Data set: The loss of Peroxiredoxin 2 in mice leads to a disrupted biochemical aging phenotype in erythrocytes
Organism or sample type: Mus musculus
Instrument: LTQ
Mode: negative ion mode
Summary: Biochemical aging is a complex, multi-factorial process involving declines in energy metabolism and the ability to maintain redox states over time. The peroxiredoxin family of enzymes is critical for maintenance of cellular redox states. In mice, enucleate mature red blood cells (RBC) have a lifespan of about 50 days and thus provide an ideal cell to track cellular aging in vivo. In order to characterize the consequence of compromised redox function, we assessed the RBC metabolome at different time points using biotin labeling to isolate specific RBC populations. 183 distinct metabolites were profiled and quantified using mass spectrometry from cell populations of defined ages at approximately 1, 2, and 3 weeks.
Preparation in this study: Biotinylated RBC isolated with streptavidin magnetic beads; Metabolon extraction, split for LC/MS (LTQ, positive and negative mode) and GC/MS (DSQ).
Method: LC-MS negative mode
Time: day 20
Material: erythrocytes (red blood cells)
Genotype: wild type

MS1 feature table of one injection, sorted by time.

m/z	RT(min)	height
470.9	6.35	1.2e3
586.4	6.35	1.1e3
603.9	6.35	1.0e3
592.3	6.35	9.9e2
599.5	6.35	9.6e2
465.8	6.35	9.4e2
233.1	6.35	4.2e3
338.5	6.35	3.8e3
365.4	6.35	3.0e3
461.6	6.35	2.9e3
371.0	6.35	2.7e3
502.5	6.35	2.6e3
234.2	6.35	2.5e3
445.5	6.35	2.4e3
564.7	6.35	2.4e3
268.4	6.35	2.3e3
481.0	6.35	2.3e3
385.5	6.35	2.2e3
426.8	6.35	2.2e3
617.5	6.35	2.1e3
446.9	6.35	2.1e3
358.6	6.35	2.1e3
353.4	6.35	1.9e3
468.8	6.35	1.8e3
324.1	6.35	1.6e3
586.0	6.35	1.4e3
505.3	6.35	1.3e3
425.4	6.35	1.3e3
357.4	6.35	1.2e3
498.3	6.35	1.2e3
636.8	6.35	1.1e3
818.7	6.35	9.7e2
379.4	6.36	2.3e3
262.3	6.36	2.2e3
384.5	6.36	2.0e3
490.3	6.36	1.8e3
406.8	6.36	1.6e3
463.5	6.36	1.5e3
421.5	6.36	1.5e3
468.4	6.36	1.4e3
433.9	6.36	1.4e3
471.5	6.36	1.4e3
258.9	6.37	8.9e3
460.7	6.37	5.6e3
156.2	6.37	2.8e3
216.4	6.37	2.5e3
247.1	6.37	2.1e3
238.2	6.37	2.0e3
448.6	6.37	1.6e3
110.2	6.37	1.4e3
784.7	6.37	1.2e3
520.7	6.37	1.2e3
584.5	6.37	1.1e3
677.9	6.37	1.1e3
532.6	6.38	1.9e3
413.6	6.38	1.6e3
335.3	6.38	1.5e3
422.3	6.38	1.2e3
500.8	6.38	1.1e3
392.7	6.38	9.7e2
546.6	6.38	9.5e2
573.3	6.38	9.2e2
243.2	6.38	1.2e4
216.2	6.38	4.3e3
363.0	6.38	4.2e3
314.8	6.38	4.1e3
387.5	6.38	3.7e3
466.9	6.38	2.7e3
366.3	6.38	2.5e3
372.7	6.38	2.3e3
469.6	6.38	1.9e3
374.4	6.38	1.8e3
445.2	6.38	1.8e3
452.5	6.38	1.5e3
454.5	6.38	1.4e3
557.5	6.38	1.4e3
336.4	6.38	1.3e3
493.3	6.38	1.2e3
538.1	6.38	1.2e3
437.5	6.38	1.1e3
761.2	6.38	1.1e3
475.6	6.38	9.5e2
260.0	6.39	2.4e3
370.5	6.39	2.3e3
374.8	6.39	1.9e3
496.8	6.39	1.6e3
357.8	6.39	1.5e3
531.2	6.39	1.1e3
387.0	6.39	1.1e3
488.8	6.39	9.8e2
435.9	6.39	9.1e2
189.3	6.40	6.8e3
194.1	6.40	3.3e3
266.5	6.40	3.3e3
380.4	6.40	2.9e3
265.2	6.40	2.6e3
409.7	6.40	2.2e3
572.6	6.40	2.1e3
395.9	6.40	1.8e3
323.1	6.40	1.5e3
404.4	6.40	1.4e3
470.5	6.40	1.3e3
512.4	6.40	1.0e3
390.5	6.40	9.9e2
215.2	6.40	9.6e3
251.4	6.40	5.4e3
273.9	6.40	3.4e3
344.8	6.40	2.5e3
266.0	6.40	2.3e3
355.1	6.40	2.2e3
237.1	6.40	2.0e3
472.4	6.40	1.9e3
425.7	6.40	1.4e3
473.4	6.40	1.3e3
667.4	6.40	1.2e3
624.8	6.40	9.5e2
652.5	6.40	9.4e2
418.6	6.41	4.6e3
378.1	6.41	2.6e3
474.9	6.41	2.3e3
272.8	6.41	2.2e3
476.7	6.41	2.1e3
462.7	6.41	2.1e3
409.1	6.41	1.9e3
439.2	6.41	1.8e3
412.8	6.41	1.5e3
411.4	6.41	1.5e3
393.5	6.41	1.4e3
480.3	6.41	1.3e3
468.0	6.41	1.3e3
420.7	6.41	1.2e3
430.6	6.41	1.2e3
824.8	6.41	1.2e3
497.8	6.41	1.1e3
528.5	6.41	9.2e2
562.4	6.41	9.2e2
489.6	6.41	9.2e2
523.3	6.41	9.0e2
282.5	6.42	3.2e3
326.4	6.42	2.0e3
446.6	6.42	1.9e3
396.5	6.42	1.7e3
337.6	6.42	1.5e3
564.7	6.42	1.4e3
402.8	6.42	1.2e3
443.7	6.42	1.1e3
353.9	6.42	1.1e3
524.1	6.42	9.5e2
451.6	6.42	9.5e2
498.8	6.42	9.1e2
449.9	6.43	1.6e3
447.4	6.43	1.5e3
424.8	6.43	1.5e3
444.4	6.43	1.3e3
522.7	6.43	1.2e3
615.6	6.43	1.2e3
840.6	6.43	1.1e3
514.4	6.43	9.1e2
431.6	6.43	2.4e3
367.6	6.43	2.3e3
248.6	6.43	2.2e3
434.1	6.43	1.8e3
240.1	6.43	1.6e3
458.2	6.43	1.6e3
322.5	6.43	1.6e3
304.8	6.43	1.5e3
400.0	6.43	1.4e3
434.8	6.43	1.3e3
518.9	6.43	1.3e3
308.7	6.43	1.2e3
504.5	6.43	1.2e3
321.3	6.43	1.1e3
246.9	6.44	2.2e3
474.2	6.44	1.5e3
386.6	6.44	1.4e3
450.9	6.44	1.3e3
419.1	6.44	1.1e3
481.7	6.44	1.0e3
513.5	6.44	1.0e3
484.8	6.44	9.9e2
756.6	6.44	9.0e2
247.3	6.45	1.7e3
665.1	6.45	1.2e3
618.8	6.45	1.2e3
689.3	6.45	1.1e3
410.4	6.45	8.9e2
342.3	6.46	1.2e3
344.5	6.46	1.2e3
477.8	6.46	1.2e3
403.3	6.46	1.1e3
512.8	6.46	9.4e2
378.6	6.46	1.6e3
439.8	6.46	1.4e3
443.0	6.46	1.3e3
491.9	6.46	1.3e3
309.4	6.46	1.2e3
346.8	6.46	1.0e3
538.7	6.46	1.0e3
494.8	6.47	1.4e3
323.0	6.47	1.4e3
414.2	6.47	1.2e3
524.5	6.47	1.0e3
292.2	6.47	9.9e2
461.7	6.47	9.3e2
418.1	6.48	2.1e3
275.9	6.48	1.6e3
552.7	6.48	1.1e3
305.3	6.48	1.0e3
490.7	6.49	1.0e3
468.8	6.49	9.8e2
234.1	6.49	1.3e3
416.5	6.49	1.2e3
542.0	6.49	1.1e3
454.7	6.49	1.1e3
427.3	6.49	1.1e3
555.0	6.49	1.1e3
282.4	6.50	2.3e3
264.1	6.50	2.0e3
325.2	6.50	1.0e3
400.5	6.51	1.3e3
428.6	6.51	1.2e3
357.9	6.51	9.3e2
258.3	6.52	2.0e3
370.9	6.52	1.2e3
352.3	6.52	1.0e3
340.9	6.52	9.8e2
367.0	6.52	9.1e2
226.1	6.52	1.6e3
395.6	6.52	9.8e2
262.3	6.52	9.6e2
246.0	6.53	5.3e3
339.4	6.53	1.1e3
436.2	6.53	9.0e2
315.0	6.54	2.2e3
399.1	6.54	1.4e3
309.1	6.54	1.0e3
426.2	6.54	9.1e2
444.1	6.54	9.0e2
326.2	6.55	1.4e3
287.2	6.55	2.3e3
586.1	6.55	9.3e2
313.2	6.56	1.8e3
288.2	6.56	1.7e3
306.4	6.56	1.0e3
327.2	6.57	1.2e3
289.2	6.57	1.1e3
372.2	6.57	1.1e3
344.2	6.57	9.5e2
351.2	6.58	2.3e3
446.2	6.58	1.1e3
648.7	6.58	1.1e3
362.7	6.58	1.7e3
398.9	6.59	1.6e3
407.3	6.59	1.1e3
316.3	6.60	3.1e3
329.2	6.60	1.2e3
313.0	6.61	1.3e3
430.8	6.63	1.0e3
398.9	6.64	1.2e3
350.4	6.64	1.3e3
298.2	6.64	9.1e2
222.2	6.65	1.5e3
342.3	6.65	1.2e3
475.1	6.66	9.0e2
314.3	6.67	2.1e3
174.4	6.67	1.5e3
282.3	6.67	1.4e3
302.7	6.67	1.4e3
349.9	6.68	1.2e3
329.7	6.69	1.1e3
266.6	6.69	1.1e3
280.3	6.69	9.1e2
238.2	6.70	9.6e2
295.2	6.71	1.6e3
327.0	6.71	1.2e3
324.6	6.72	9.7e2
120.3	6.73	4.6e3
352.2	6.73	1.1e3
222.6	6.74	3.2e3
365.2	6.74	1.1e3
244.3	6.76	2.1e3
236.2	6.77	1.3e3
326.7	6.77	1.1e3
350.5	6.78	9.5e2
242.2	6.79	1.7e3
372.9	6.79	1.3e3
237.1	6.80	1.7e3
174.3	6.81	1.2e3
286.5	6.82	1.7e3
267.2	6.85	1.6e3
315.9	6.87	1.1e3
313.0	6.88	1.2e3
273.0	6.89	1.2e3
315.1	6.89	1.2e3
350.2	6.89	1.0e3
339.1	6.89	1.0e3
357.0	6.90	9.0e2
311.3	6.90	1.2e3
372.6	6.93	1.3e3
286.2	6.93	1.2e3
406.9	6.93	9.1e2
242.3	6.93	1.2e3
294.5	6.95	9.5e2
316.6	6.97	2.5e3
222.3	6.97	2.1e3
272.3	6.98	1.1e3
314.7	6.99	1.0e3
329.2	7.00	9.1e2
298.4	7.00	9.0e2
293.0	7.00	1.2e3
265.1	7.00	1.2e3
216.3	7.06	1.8e3
295.0	7.06	1.4e3
282.3	7.06	1.0e3
272.5	7.08	1.1e3
274.3	7.09	1.1e3
287.0	7.10	1.8e3
267.2	7.10	1.3e3
268.2	7.11	1.0e3
316.5	7.12	2.2e3
266.7	7.15	1.1e3
287.6	7.19	1.0e3
302.4	7.21	1.0e3
329.3	7.23	9.7e2
282.3	7.24	1.2e3
258.4	7.25	1.6e3
378.7	7.26	1.1e3
111.2	7.26	2.3e3
272.7	7.26	1.1e3
270.4	7.27	1.4e3
315.3	7.27	1.1e3
236.9	7.30	1.4e3
316.4	7.35	2.2e3
362.7	7.35	8.9e2
367.0	7.35	8.9e2
266.3	7.36	9.0e2
222.7	7.36	2.8e3
274.3	7.42	1.1e3
280.6	7.43	1.1e3
378.9	7.46	9.0e2
